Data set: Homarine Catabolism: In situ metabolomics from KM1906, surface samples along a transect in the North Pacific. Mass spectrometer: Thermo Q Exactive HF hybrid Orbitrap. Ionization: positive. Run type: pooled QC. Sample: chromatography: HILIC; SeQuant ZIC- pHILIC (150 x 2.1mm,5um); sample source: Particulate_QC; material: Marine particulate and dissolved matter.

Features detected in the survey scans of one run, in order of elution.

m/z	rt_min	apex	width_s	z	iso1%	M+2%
142.939	14.54	3.7e4	12	-	-	-
340.084	14.55	5.6e4	29	-	-	-
122.097	14.55	3.9e4	12	-	-	-
84.064	14.55	3.6e4	64	-	-	-
240.143	14.55	3.6e4	16	-	-	-
299.982	14.57	1.9e5	55	-	-	-
350.965	14.57	8.4e4	24	-	-	-
161.096	14.57	4.6e4	29	-	-	-
147.077	14.57	4.0e4	12	-	-	-
241.155	14.57	3.5e4	61	-	-	-
306.975	14.57	3.4e4	12	-	-	-
227.249	14.58	5.0e4	31	-	-	-
142.049	14.58	3.3e4	4	-	-	-
226.977	14.60	5.0e4	70	-	-	-
270.149	14.60	3.8e4	11	-	-	-
396.395	14.60	3.6e4	39	-	-	-
282.970	14.61	7.7e4	63	-	-	-
98.995	14.61	6.6e4	24	-	-	-
297.049	14.61	3.5e4	27	-	-	-
260.988	14.63	1.1e5	47	-	-	-
102.536	14.64	3.4e4	10	-	-	-
141.006	14.67	8.6e4	29	-	-	-
382.130	14.67	6.9e4	55	-	-	-
442.884	14.67	3.8e4	17	-	-	-
468.905	14.69	5.5e4	24	1	49	-
298.947	14.69	3.6e4	46	-	-	-
101.028	14.69	3.6e4	15	-	-	-
203.151	14.70	1.0e5	22	-	-	-
473.964	14.72	5.8e4	22	-	-	-
142.002	14.72	4.9e4	13	-	-	-
257.921	14.72	3.7e4	17	-	-	-
392.288	14.73	4.2e4	58	-	-	-
450.948	14.73	3.4e4	40	-	-	-
126.042	14.75	1.5e5	26	-	-	-
142.048	14.75	5.4e4	31	-	-	-
225.980	14.75	3.9e4	36	-	-	-
93.041	14.75	3.8e4	15	-	-	-
140.021	14.76	1.8e5	96	-	-	-
308.197	14.76	4.1e4	23	-	-	-
181.048	14.76	3.6e4	23	-	-	-
